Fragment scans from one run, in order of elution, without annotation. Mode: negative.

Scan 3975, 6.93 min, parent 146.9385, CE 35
# BIG PEAKS
61.9881

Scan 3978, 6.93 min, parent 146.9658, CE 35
# BIG PEAKS
61.9881

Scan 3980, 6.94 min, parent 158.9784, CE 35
# MID-SIZE PEAKS
68.9953, 110.9202
# BIG PEAKS
102.9884, 130.9833

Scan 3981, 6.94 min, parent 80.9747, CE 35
# BIG PEAKS
58.0830, 66.2773, 74.5311, 55.0157, 64.1767, 53.8480, 53.2729, 60.5215, 58.8234, 52.5656

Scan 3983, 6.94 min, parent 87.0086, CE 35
# BIG PEAKS
61.0658, 67.4762, 84.4735, 51.7647, 60.5424, 76.6358, 54.8225, 71.6799

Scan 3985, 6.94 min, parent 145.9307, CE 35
# MID-SIZE PEAKS
56.0498, 106.0613, 133.8665
# BIG PEAKS
61.9879

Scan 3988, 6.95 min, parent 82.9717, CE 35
# BIG PEAKS
77.4057, 70.6413, 55.9995, 69.3431, 68.8753, 68.0198, 61.1349, 70.7791, 74.4927

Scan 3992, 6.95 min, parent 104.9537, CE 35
# BIG PEAKS
57.7924, 76.2721, 54.5001, 78.9789, 93.6070, 102.1492

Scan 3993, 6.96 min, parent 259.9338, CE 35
# MID-SIZE PEAKS
221.8424, 163.9509, 248.2262, 74.9859, 141.9941, 82.9640, 154.9921, 148.1472
# BIG PEAKS
61.9881, 191.9457

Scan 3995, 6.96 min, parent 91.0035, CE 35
# BIG PEAKS
56.6136, 79.8389, 71.0798

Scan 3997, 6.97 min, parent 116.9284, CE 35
# SMALL PEAKS
57.9466
# MID-SIZE PEAKS
73.0290, 112.0746, 84.9489
# BIG PEAKS
99.9255, 116.9282

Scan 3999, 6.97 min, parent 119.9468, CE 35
# MID-SIZE PEAKS
60.5759, 58.2561, 103.4825, 95.8197
# BIG PEAKS
61.9881

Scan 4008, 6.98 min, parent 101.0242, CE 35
# BIG PEAKS
51.3801, 54.3409, 88.1363, 87.8134, 50.3151, 61.6047, 89.6248, 75.5042

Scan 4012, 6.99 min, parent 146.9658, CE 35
# BIG PEAKS
61.9881

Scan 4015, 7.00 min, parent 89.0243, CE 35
# MID-SIZE PEAKS
62.9370, 82.1181, 89.0267
# BIG PEAKS
89.0242

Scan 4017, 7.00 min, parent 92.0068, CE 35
# BIG PEAKS
52.4588, 51.7989, 74.4395, 60.3765, 72.2213

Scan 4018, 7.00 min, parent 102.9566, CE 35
# BIG PEAKS
80.5744, 58.3647, 53.4808, 53.5865, 87.3082, 81.5847, 56.0736, 94.5861, 59.6640, 59.4563, 54.5474, 52.5616, 51.5386

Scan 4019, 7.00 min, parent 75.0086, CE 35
# MID-SIZE PEAKS
55.4257, 54.1940, 50.1441, 65.5259, 57.4929, 60.4880, 59.4406
# BIG PEAKS
75.0083

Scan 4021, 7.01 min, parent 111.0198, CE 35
# BIG PEAKS
89.1198, 59.0727, 58.0219

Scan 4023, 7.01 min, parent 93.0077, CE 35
# BIG PEAKS
63.1977, 53.1648, 53.4056

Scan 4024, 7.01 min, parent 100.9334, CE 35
# BIG PEAKS
88.3269, 96.6765, 75.2092, 63.3400, 91.1052, 56.0145, 53.6803, 51.5899

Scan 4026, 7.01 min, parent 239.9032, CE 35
# BIG PEAKS
98.9306, 231.9016, 119.1331, 130.0777, 151.1266, 78.1085, 61.9880

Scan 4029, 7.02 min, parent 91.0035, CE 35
# BIG PEAKS
67.0281, 55.5098, 70.6735, 79.9077, 80.3345

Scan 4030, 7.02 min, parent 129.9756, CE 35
# SMALL PEAKS
68.9883, 117.5693, 71.9862, 120.6947, 77.7997, 53.1961, 61.6876, 65.6669
# BIG PEAKS
61.9881

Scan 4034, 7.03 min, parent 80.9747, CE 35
# BIG PEAKS
75.5227, 68.8113, 72.9244, 58.8753, 54.8744, 52.6218, 67.4266, 55.9687

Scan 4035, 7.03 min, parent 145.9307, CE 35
# MID-SIZE PEAKS
51.0629, 135.9358, 53.9052
# BIG PEAKS
61.9881

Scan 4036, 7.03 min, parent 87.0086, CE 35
# BIG PEAKS
57.5488, 66.0736, 53.2685

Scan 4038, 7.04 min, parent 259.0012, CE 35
# MID-SIZE PEAKS
146.9610, 202.1464, 191.9455, 71.0014, 154.8918, 71.9218, 185.0656, 239.7953
# BIG PEAKS
102.9483, 146.9380, 154.9921, 61.9879, 174.9982

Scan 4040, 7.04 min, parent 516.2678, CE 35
# BIG PEAKS
437.2034, 516.2647, 498.2567, 469.7374, 299.8314, 266.8221, 182.9050

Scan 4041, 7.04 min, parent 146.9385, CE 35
# BIG PEAKS
61.9881

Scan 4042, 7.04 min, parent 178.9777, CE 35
# BIG PEAKS
134.9875, 90.9977, 108.9653, 99.0478, 93.0409, 77.9469

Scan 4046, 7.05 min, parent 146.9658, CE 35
# BIG PEAKS
61.9881

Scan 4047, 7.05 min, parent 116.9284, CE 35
# MID-SIZE PEAKS
73.0291, 79.1098
# BIG PEAKS
99.9254, 116.9281

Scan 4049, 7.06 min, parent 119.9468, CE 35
# MID-SIZE PEAKS
95.9791, 106.9628, 50.9396
# BIG PEAKS
61.9881

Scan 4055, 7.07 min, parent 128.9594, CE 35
# BIG PEAKS
102.0547, 90.1161, 98.9389, 116.9355

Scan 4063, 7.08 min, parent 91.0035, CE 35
# BIG PEAKS
66.6357, 64.3284, 50.8246

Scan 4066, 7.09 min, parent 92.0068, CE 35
# BIG PEAKS
84.3768, 89.3989, 87.5291, 65.9595, 73.9925, 77.4710, 54.7540, 53.7907, 61.5351, 52.8739, 64.2084

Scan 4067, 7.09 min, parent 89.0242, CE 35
# MID-SIZE PEAKS
70.7356, 65.7914, 72.1822, 68.6690, 53.3878, 55.7523, 87.2465
# BIG PEAKS
89.0242

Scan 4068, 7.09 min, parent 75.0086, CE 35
# MID-SIZE PEAKS
58.8049, 59.0380, 63.2086, 70.1677, 50.9415, 60.9169, 55.6514
# BIG PEAKS
75.0085

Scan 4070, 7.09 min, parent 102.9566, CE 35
# BIG PEAKS
72.9298, 66.7513, 78.5428, 63.6805, 66.9352, 65.2433, 57.2594, 67.6059, 76.7625, 65.2348

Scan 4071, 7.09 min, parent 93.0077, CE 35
# BIG PEAKS
65.5880, 70.2674, 68.6943

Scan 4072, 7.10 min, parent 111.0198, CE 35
# BIG PEAKS
111.0196, 65.4438, 61.3295, 51.6319, 76.8394, 89.4705, 59.6920, 87.9169, 56.1966, 71.0480

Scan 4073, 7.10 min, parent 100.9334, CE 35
# BIG PEAKS
88.6951, 87.5264, 56.0367, 87.3862, 69.0382

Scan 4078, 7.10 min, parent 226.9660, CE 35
# MID-SIZE PEAKS
149.9886, 150.0018, 149.9822, 89.0184, 150.0082, 150.0147
# BIG PEAKS
142.9923, 92.9955, 130.9830, 162.9985, 158.9780, 102.9881

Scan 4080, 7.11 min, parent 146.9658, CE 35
# BIG PEAKS
61.9881

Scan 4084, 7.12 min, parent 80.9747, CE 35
# BIG PEAKS
71.3178, 64.2703, 69.5480

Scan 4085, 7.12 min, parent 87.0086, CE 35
# BIG PEAKS
85.2296, 78.6612, 77.3593, 51.8327, 56.0175, 52.7790

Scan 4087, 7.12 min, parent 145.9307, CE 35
# MID-SIZE PEAKS
64.0630, 75.2722, 100.5712, 73.3935, 69.7980, 106.8952, 82.6745
# BIG PEAKS
61.9881

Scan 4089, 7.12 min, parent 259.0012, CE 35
# MID-SIZE PEAKS
174.9982, 191.7737, 56.0203, 101.0522, 200.0168, 114.9530
# BIG PEAKS
102.9486, 154.9920, 146.9382, 61.9879, 58.9584

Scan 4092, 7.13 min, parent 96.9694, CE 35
# MID-SIZE PEAKS
59.0738
# BIG PEAKS
78.9587, 79.9570

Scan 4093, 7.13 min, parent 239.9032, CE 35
# BIG PEAKS
111.0198, 102.2891, 91.5597, 74.6118, 204.4385, 143.5989, 141.5332, 73.2477, 74.4210, 130.6325, 149.6343, 132.6414, 93.3175, 116.5881, 76.3307, 65.0139, 71.5290

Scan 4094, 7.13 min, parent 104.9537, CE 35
# BIG PEAKS
72.6030, 89.6062, 83.6480, 85.1438, 70.7951, 87.0753, 57.5637, 82.0755

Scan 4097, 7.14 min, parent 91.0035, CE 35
# BIG PEAKS
53.0922, 84.0439, 83.9100, 55.8586, 50.7850

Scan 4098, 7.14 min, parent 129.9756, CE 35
# BIG PEAKS
61.9881

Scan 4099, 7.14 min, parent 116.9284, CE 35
# MID-SIZE PEAKS
73.0290, 57.9580
# BIG PEAKS
99.9255, 116.9282

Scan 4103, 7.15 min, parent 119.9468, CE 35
# MID-SIZE PEAKS
99.7404, 108.6617, 51.9785, 113.6532, 66.9564
# BIG PEAKS
61.9881

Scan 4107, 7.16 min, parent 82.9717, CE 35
# BIG PEAKS
80.0624, 58.7362, 62.2786, 63.2827, 63.6543, 51.6472

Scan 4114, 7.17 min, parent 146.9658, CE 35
# BIG PEAKS
61.9881

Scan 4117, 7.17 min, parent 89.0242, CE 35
# MID-SIZE PEAKS
51.3553, 52.9221, 52.2932, 71.0973, 58.1429
# BIG PEAKS
89.0241

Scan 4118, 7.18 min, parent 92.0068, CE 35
# BIG PEAKS
58.2865, 78.1816, 62.1486, 57.3125, 50.3301

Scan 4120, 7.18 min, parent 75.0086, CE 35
# MID-SIZE PEAKS
71.4910, 71.2764, 73.1411, 58.3701, 59.7143
# BIG PEAKS
75.0085

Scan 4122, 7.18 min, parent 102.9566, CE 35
# BIG PEAKS
99.6182, 54.1992, 74.8380, 97.6203, 96.2936, 74.6209, 61.5493

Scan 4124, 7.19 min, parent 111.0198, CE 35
# BIG PEAKS
111.0196, 89.3343, 101.4253, 80.5674, 88.2602, 81.6010, 64.3628, 67.6890, 101.4919, 54.5253, 56.5138, 51.0843, 54.0462, 56.0272

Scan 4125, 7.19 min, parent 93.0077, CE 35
# BIG PEAKS
55.8987, 58.8515, 58.8498, 58.1308

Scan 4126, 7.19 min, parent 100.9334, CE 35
# BIG PEAKS
97.7405, 73.7942, 55.6736, 95.9800, 51.8860, 69.3489, 57.3712

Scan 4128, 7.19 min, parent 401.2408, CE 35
# MID-SIZE PEAKS
112.9850, 129.9708, 197.9626, 84.0250, 56.0827, 362.8563, 279.7001, 146.9657
# BIG PEAKS
61.9880, 129.9754

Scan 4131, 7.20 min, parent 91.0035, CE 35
# BIG PEAKS
53.1105, 69.6763, 80.1116, 62.5541, 66.9916, 62.9926, 51.3991

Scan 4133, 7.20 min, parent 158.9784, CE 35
# MID-SIZE PEAKS
86.9932, 57.9967, 68.9953, 70.0097, 109.1313, 94.8743
# BIG PEAKS
102.9884, 130.9832

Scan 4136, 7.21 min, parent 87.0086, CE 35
# BIG PEAKS
66.1738, 53.7372, 56.2864, 80.3636, 68.1029, 68.3983

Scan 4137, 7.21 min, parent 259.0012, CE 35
# MID-SIZE PEAKS
221.8428, 58.9585, 223.8390, 231.9164, 137.1052, 179.1617
# BIG PEAKS
154.9922, 102.9484, 174.9982, 146.9379, 61.9879

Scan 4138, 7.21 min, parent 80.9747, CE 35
# BIG PEAKS
57.7384

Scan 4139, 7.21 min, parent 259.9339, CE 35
# MID-SIZE PEAKS
231.8000, 154.9921, 176.9779, 77.1054, 88.9430, 70.0415
# BIG PEAKS
61.9880, 191.9459, 221.8425

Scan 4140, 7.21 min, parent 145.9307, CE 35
# MID-SIZE PEAKS
54.2303, 71.2591, 68.1107, 137.4118, 56.0252, 132.5519
# BIG PEAKS
61.9879, 67.1587

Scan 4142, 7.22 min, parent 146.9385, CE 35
# BIG PEAKS
61.9881

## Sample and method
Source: Vibrio cholerae
Acquired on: Thermo Fusion Orbitrap
Strain: N16961 background
Material: bacterial cells
Method: rp neg
Run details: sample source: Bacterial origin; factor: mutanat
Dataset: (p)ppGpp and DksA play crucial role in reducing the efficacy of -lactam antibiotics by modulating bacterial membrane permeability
